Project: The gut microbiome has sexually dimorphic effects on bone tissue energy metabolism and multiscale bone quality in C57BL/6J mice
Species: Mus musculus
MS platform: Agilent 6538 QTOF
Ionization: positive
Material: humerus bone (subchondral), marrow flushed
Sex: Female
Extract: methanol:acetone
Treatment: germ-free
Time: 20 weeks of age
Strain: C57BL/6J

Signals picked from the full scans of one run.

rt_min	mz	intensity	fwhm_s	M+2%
4.57	171.979	4.2e3	26	-
4.59	124.241	3.2e3	7	-
4.59	365.100	2.7e3	14	-
4.62	768.487	5.5e3	7	-
4.64	740.451	5.5e3	8	-
4.64	172.130	5.2e3	12	-
4.66	214.222	4.8e3	11	-
4.66	139.910	4.5e3	26	-
4.66	682.394	4.4e3	10	-
4.68	674.405	5.6e3	10	-
4.68	801.379	4.6e3	7	-
4.71	201.226	3.8e3	5	-
4.73	442.295	6.1e3	7	-
4.73	114.891	6.0e3	52	-
4.73	360.998	3.6e3	16	-
4.73	188.069	3.6e3	8	-
4.75	776.548	4.1e3	8	-
4.75	770.503	3.5e3	8	-
4.75	774.534	3.2e3	8	-
4.77	706.395	5.9e3	8	-
4.77	752.547	5.7e3	10	-
4.77	124.276	3.5e3	18	-
4.77	508.303	3.2e3	5	-
4.77	509.252	2.5e3	5	-
4.80	750.535	4.6e3	11	-
4.80	486.317	4.0e3	5	-
4.80	746.501	3.3e3	5	-
4.80	287.932	3.3e3	29	-
4.80	124.291	3.3e3	11	-
4.80	836.509	3.1e3	10	-
4.80	164.139	2.3e3	19	-
4.82	271.960	5.7e3	29	-
4.82	696.420	4.9e3	8	-
4.82	786.494	4.1e3	10	-
4.82	479.241	3.3e3	8	-
4.82	148.055	2.2e3	12	-
4.84	762.492	3.4e3	8	-
4.87	784.476	3.8e3	8	-
4.87	217.097	3.6e3	12	-
4.87	305.154	2.8e3	15	-
4.87	704.409	2.8e3	8	-
4.87	726.530	2.3e3	10	-
4.89	460.262	5.3e3	37	-
4.89	395.222	3.2e3	5	-
4.89	403.737	2.5e3	5	-
4.91	829.433	5.2e3	10	-
4.91	744.545	4.4e3	8	-
4.91	122.160	2.0e3	26	-
4.93	357.209	6.2e3	11	-
4.93	198.125	3.0e3	35	-
4.93	130.084	2.7e3	12	-
4.96	122.068	6.0e3	14	-
4.96	720.421	5.8e3	11	-
4.96	124.361	3.9e3	7	-
4.96	124.431	3.4e3	18	-
4.96	728.406	3.0e3	8	-
4.96	406.123	2.5e3	20	-
4.96	845.404	2.3e3	5	-
4.98	123.154	3.7e3	155	-
4.98	135.102	2.2e3	12	-
5.00	461.263	2.9e3	25	-
5.02	124.470	2.8e3	29	-
5.02	305.154	2.8e3	40	-
5.02	165.985	2.8e3	12	-
5.02	124.485	2.7e3	16	-
5.02	124.699	1.6e3	14	-
5.05	718.434	2.4e3	11	-
5.07	124.493	2.7e3	7	-
5.09	124.574	2.0e3	12	-
5.11	856.535	5.1e3	10	-
5.11	124.330	4.3e3	19	-
5.11	828.502	4.3e3	8	-
5.11	425.748	2.7e3	7	-
5.11	136.045	2.0e3	26	-
5.14	124.357	4.0e3	10	-
5.14	742.430	3.1e3	8	-
5.14	124.555	2.1e3	7	-
5.16	164.925	1.9e3	14	-
5.16	124.637	1.5e3	8	-
5.18	873.454	3.4e3	8	-
5.18	333.906	2.7e3	7	-
5.18	371.320	2.6e3	8	-
5.18	124.528	2.2e3	12	-
5.18	103.127	1.8e3	14	-
5.21	154.021	6.1e3	14	-
5.21	141.134	2.4e3	7	-
5.23	194.112	3.0e3	11	-
5.23	124.512	2.3e3	10	-
5.23	768.535	2.1e3	14	-
5.25	240.230	3.4e3	7	-
5.25	365.273	3.4e3	7	-
5.27	343.287	6.1e3	8	-
5.27	530.279	4.3e3	14	-
5.27	858.513	3.3e3	18	-
5.27	808.503	3.0e3	15	-
5.27	258.812	2.3e3	33	-
5.27	764.443	2.2e3	10	-
5.27	226.173	1.9e3	20	-
5.32	812.533	5.1e3	23	-
5.32	254.821	4.0e3	35	-
5.32	834.519	3.6e3	22	-
5.32	198.855	2.9e3	16	-
5.32	101.114	2.6e3	7	-
5.34	196.860	2.3e3	29	-
5.36	447.761	4.5e3	7	-
5.36	893.463	4.1e3	8	-
5.36	872.529	3.4e3	8	-
5.36	880.494	2.0e3	11	-
5.39	256.818	4.7e3	23	-
5.39	814.546	1.4e3	10	-
5.41	180.095	2.7e3	10	-
5.41	124.574	1.9e3	11	-
5.43	788.534	2.6e3	14	-
5.46	166.079	5.1e3	12	-
5.46	207.010	3.6e3	26	-
5.46	138.904	2.1e3	16	-
5.46	124.901	1.9e3	11	-
5.48	111.943	4.3e3	19	-
5.48	100.074	2.2e3	27	-
5.50	132.099	4.7e3	15	-
5.52	124.218	5.1e3	7	-
5.52	197.979	2.9e3	27	-
5.55	464.308	5.3e3	14	-
5.55	124.346	3.5e3	14	-
5.57	466.318	5.2e3	12	-
5.57	124.307	3.9e3	12	-
5.57	158.035	2.3e3	15	-
5.59	570.247	4.9e3	15	-
5.59	385.267	4.7e3	11	-
5.59	483.790	4.2e3	5	-
5.59	124.361	3.6e3	20	-
5.59	124.509	2.2e3	8	-
5.61	549.274	4.8e3	12	-
5.61	469.772	4.5e3	8	-
5.61	439.294	3.7e3	12	-
5.61	361.269	3.4e3	14	-
5.61	530.319	3.4e3	14	-
5.61	492.248	2.5e3	8	-
5.61	124.524	2.1e3	7	-
5.64	460.270	4.6e3	15	-
5.66	500.267	4.2e3	12	-
5.68	198.125	2.8e3	18	-
5.71	125.154	1.8e3	12	-
5.73	120.097	2.0e3	8	-
5.75	124.268	4.7e3	19	-
5.75	211.993	4.1e3	31	-
5.75	177.019	2.9e3	35	-
5.75	124.901	2.2e3	16	-
5.77	476.269	4.7e3	12	-
5.77	493.105	4.7e3	19	-
5.77	139.117	4.3e3	49	-
5.77	887.552	3.0e3	14	-
5.77	907.520	2.5e3	11	-
5.77	933.532	2.2e3	5	-
5.77	943.473	2.1e3	11	-
5.80	460.262	3.5e3	12	-
5.80	931.514	3.2e3	18	-
5.82	502.751	3.6e3	7	-
5.82	523.247	2.9e3	5	-
5.84	505.797	4.8e3	5	-
5.84	288.032	3.7e3	27	-
5.84	206.020	3.5e3	11	-
5.84	587.112	3.4e3	14	-
5.84	965.539	3.2e3	7	-
5.89	102.088	2.3e3	8	-
5.91	900.536	3.6e3	5	-
5.91	440.308	3.2e3	7	-
5.93	495.123	5.6e3	19	-
5.93	217.103	3.9e3	26	-
5.93	120.078	3.1e3	19	-
5.95	139.100	6.2e3	22	-
6.00	914.520	2.7e3	5	-
6.02	506.353	5.1e3	15	-
6.02	886.499	4.3e3	7	-
6.02	818.591	3.8e3	8	-
6.02	502.323	3.5e3	14	-
6.02	816.583	3.3e3	7	-
6.02	913.518	2.6e3	7	-
6.05	137.917	3.3e3	44	-
6.05	361.163	3.3e3	7	-
6.07	217.097	3.7e3	16	-
6.07	862.496	2.5e3	5	-
6.09	139.104	5.5e3	53	-
6.09	124.253	3.0e3	8	-
6.09	778.526	3.0e3	5	-
6.11	137.922	3.1e3	12	-
6.14	504.336	5.8e3	16	-
6.14	122.903	5.7e3	86	-
6.16	754.523	6.2e3	8	-
6.16	479.325	5.7e3	15	-
6.16	730.529	4.0e3	5	-
6.16	766.560	3.2e3	8	-
6.16	124.349	2.2e3	11	-
6.16	124.326	2.1e3	16	-
6.20	814.546	2.3e3	10	-
6.25	113.068	4.0e3	37	-
6.25	220.064	3.9e3	34	-
6.25	138.150	1.7e3	15	-
6.27	570.272	3.5e3	22	-
6.27	124.237	2.5e3	19	-
6.27	132.075	2.3e3	20	-
6.27	122.141	2.1e3	40	-
6.27	124.377	1.7e3	8	-
6.30	523.262	3.0e3	12	-
6.30	527.304	2.7e3	7	-
6.30	549.828	2.4e3	5	-
6.30	138.965	2.1e3	12	-
6.32	124.222	2.7e3	11	-
6.32	124.303	2.3e3	20	-
6.34	217.097	3.8e3	15	-
6.34	141.933	3.8e3	185	-
6.34	305.154	2.4e3	12	-
6.34	124.489	1.2e3	10	-
6.36	159.073	3.6e3	40	-
6.36	548.288	2.6e3	23	-
6.36	127.971	1.8e3	37	-
6.39	113.939	5.7e3	22	-
6.39	137.917	3.0e3	26	-
6.41	125.964	2.6e3	50	-
6.41	100.998	1.6e3	20	-
6.43	182.958	2.2e3	40	-
6.43	213.861	2.0e3	8	-
6.45	116.947	3.7e3	45	-
6.45	545.279	3.7e3	14	-
6.45	226.948	1.5e3	8	-
6.45	124.404	1.5e3	12	-
6.48	124.450	1.3e3	14	-
6.50	557.825	5.9e3	7	-
6.50	568.289	5.7e3	7	-
6.50	118.082	2.4e3	10	-
6.52	216.918	1.8e3	19	-
6.55	117.957	3.0e3	41	-
6.57	210.013	6.2e3	23	-
6.57	435.302	3.6e3	5	-
6.59	835.656	5.1e3	8	-
6.59	149.021	3.8e3	20	-
6.59	837.666	2.8e3	8	-
6.59	833.635	2.7e3	7	-
6.59	139.984	2.0e3	37	-
6.59	149.935	2.0e3	12	-
6.61	811.661	4.7e3	8	-
6.61	809.641	3.3e3	8	-
6.61	596.351	2.6e3	5	-
6.61	623.308	1.7e3	18	-
6.64	102.053	4.7e3	20	-
6.64	133.956	2.6e3	33	-
6.64	124.229	2.0e3	15	-
6.66	128.960	5.6e3	105	-
6.66	567.294	5.4e3	10	-
6.66	120.968	4.6e3	11	-
6.66	131.959	3.6e3	72	-
6.66	305.154	2.0e3	14	-
6.66	132.928	1.5e3	11	-
6.68	731.601	4.8e3	5	-
6.68	126.997	4.0e3	52	-
6.68	226.152	3.6e3	50	-
6.68	102.088	2.6e3	33	-
6.70	120.078	2.8e3	40	-
6.75	113.935	5.9e3	19	-
6.75	608.386	2.6e3	8	-
6.75	159.965	2.0e3	18	-
6.77	131.959	3.6e3	72	-
6.77	331.996	3.1e3	18	-
6.77	100.928	2.3e3	19	-
6.79	580.348	4.7e3	8	-
6.79	198.121	3.1e3	27	-
6.79	333.995	2.8e3	12	-
6.82	110.005	4.9e3	63	-
6.84	589.305	5.6e3	11	-
6.84	214.136	2.7e3	37	-
6.86	246.857	2.1e3	18	-
6.89	203.145	4.9e3	22	-
6.89	531.240	2.6e3	5	-
6.89	110.067	1.9e3	18	-
6.91	113.939	5.3e3	60	-
6.93	601.850	5.8e3	5	-
6.93	311.628	5.1e3	5	-
6.93	139.100	4.0e3	11	-
6.93	124.249	1.9e3	19	-
6.98	237.987	3.9e3	12	-
7.00	611.314	5.3e3	14	-
7.02	534.291	6.1e3	7	-
7.02	596.257	5.5e3	7	-
7.02	239.234	5.0e3	5	-
7.02	317.606	4.0e3	5	-
7.02	316.021	3.9e3	10	-
7.02	598.263	2.6e3	5	-
7.04	295.188	3.6e3	11	-
7.04	459.241	3.6e3	5	-
7.04	112.987	3.5e3	16	-
7.04	478.320	3.1e3	8	-
7.04	117.957	2.5e3	49	-
7.07	104.954	3.8e3	119	-
7.07	226.152	2.7e3	27	-
7.07	124.210	2.0e3	15	-
7.11	530.351	5.7e3	7	-
7.11	468.303	5.3e3	7	-
7.11	102.088	2.9e3	19	-
7.11	124.183	2.2e3	18	-
7.14	147.087	6.2e3	268	-
7.14	220.100	6.0e3	22	-
7.14	139.104	3.9e3	23	-
7.14	623.864	3.8e3	5	-
7.16	633.333	4.8e3	14	-
7.16	198.121	2.7e3	18	-
7.18	141.978	1.7e3	18	-
7.20	149.935	2.4e3	25	-
7.20	122.080	2.0e3	7	-
7.20	154.129	1.7e3	11	-
7.23	100.928	3.9e3	59	-
7.23	178.884	3.2e3	68	-
7.23	116.970	3.2e3	114	-
7.23	126.089	2.2e3	12	-
7.25	175.118	5.4e3	49	-
7.25	127.971	2.5e3	11	-
7.27	220.854	3.9e3	31	-
7.27	232.886	3.0e3	69	-
7.27	256.902	2.8e3	74	-
7.27	611.314	2.2e3	12	-
7.27	122.141	1.5e3	52	-
7.29	105.940	2.6e3	10	-
7.29	162.939	2.1e3	23	-
7.32	118.926	5.2e3	37	-
7.32	645.875	3.2e3	5	-
7.32	292.869	2.3e3	14	-
7.34	439.900	4.5e3	5	-
7.34	123.054	2.9e3	128	-
7.36	655.340	4.3e3	12	-
7.36	197.891	2.7e3	26	-
7.36	133.964	2.6e3	59	-
7.36	124.202	1.7e3	20	-
7.36	335.860	1.6e3	19	-
7.41	143.995	6.2e3	72	-
7.41	262.918	2.0e3	120	-
7.41	126.089	1.3e3	8	-
7.43	120.078	2.3e3	25	-
7.45	142.974	5.2e3	114	-
7.45	144.923	3.7e3	49	-
7.45	217.103	3.6e3	10	-
7.45	161.977	2.0e3	16	-
7.45	633.333	1.5e3	11	-
7.48	677.361	3.7e3	14	-
7.48	108.957	2.6e3	25	-
7.48	186.898	1.6e3	14	-
7.50	139.104	3.5e3	27	-
7.50	139.117	2.1e3	8	-
7.52	220.932	2.9e3	90	-
7.52	197.886	2.8e3	8	-
7.52	124.183	2.0e3	10	-
7.52	138.965	1.9e3	20	-
7.52	124.191	1.7e3	14	-
7.54	454.572	4.8e3	7	-
7.54	220.860	3.5e3	57	-
7.54	677.859	2.5e3	10	-
7.57	334.841	2.3e3	31	-
7.59	140.915	4.2e3	61	-
7.59	159.965	2.6e3	78	-
7.59	324.886	2.0e3	27	-
7.59	124.253	1.5e3	16	-
7.61	160.982	4.9e3	97	-
7.61	241.125	2.9e3	45	-
7.61	124.163	2.4e3	7	-
7.61	655.340	2.2e3	7	-
7.63	132.075	1.9e3	25	-
7.63	120.078	1.8e3	19	-
7.63	124.291	1.3e3	20	-
7.66	120.964	6.2e3	48	-
7.66	118.919	6.0e3	18	-
7.66	128.948	3.1e3	16	-
7.66	699.369	3.0e3	11	-
7.66	292.875	2.4e3	33	-
7.66	295.147	2.1e3	22	-
7.68	205.905	5.4e3	99	-
7.68	109.073	3.7e3	46	-
7.68	318.871	3.6e3	37	-
7.68	220.854	3.3e3	11	-
7.70	231.900	6.0e3	15	-
7.70	692.378	4.3e3	7	-
7.70	469.583	3.2e3	5	-
7.70	101.990	2.5e3	266	-
7.70	124.175	2.0e3	64	-
7.70	139.117	1.9e3	14	-
7.73	166.133	2.9e3	11	-
7.75	124.229	1.5e3	15	-
7.77	130.084	3.1e3	54	-
7.77	162.939	2.2e3	76	-
7.79	156.074	4.4e3	45	-
7.79	170.087	1.8e3	25	-
7.79	124.198	1.6e3	14	-
7.82	221.874	2.1e3	50	-
7.82	126.097	1.6e3	8	-
7.82	102.007	1.1e3	11	-
7.84	721.383	2.5e3	8	-
7.84	305.148	2.4e3	19	-
7.86	172.856	2.3e3	57	-
7.86	133.072	1.4e3	11	-
7.88	484.256	3.6e3	10	-
7.88	102.937	3.3e3	93	-
7.93	201.883	4.0e3	142	-
7.95	125.984	4.1e3	23	-
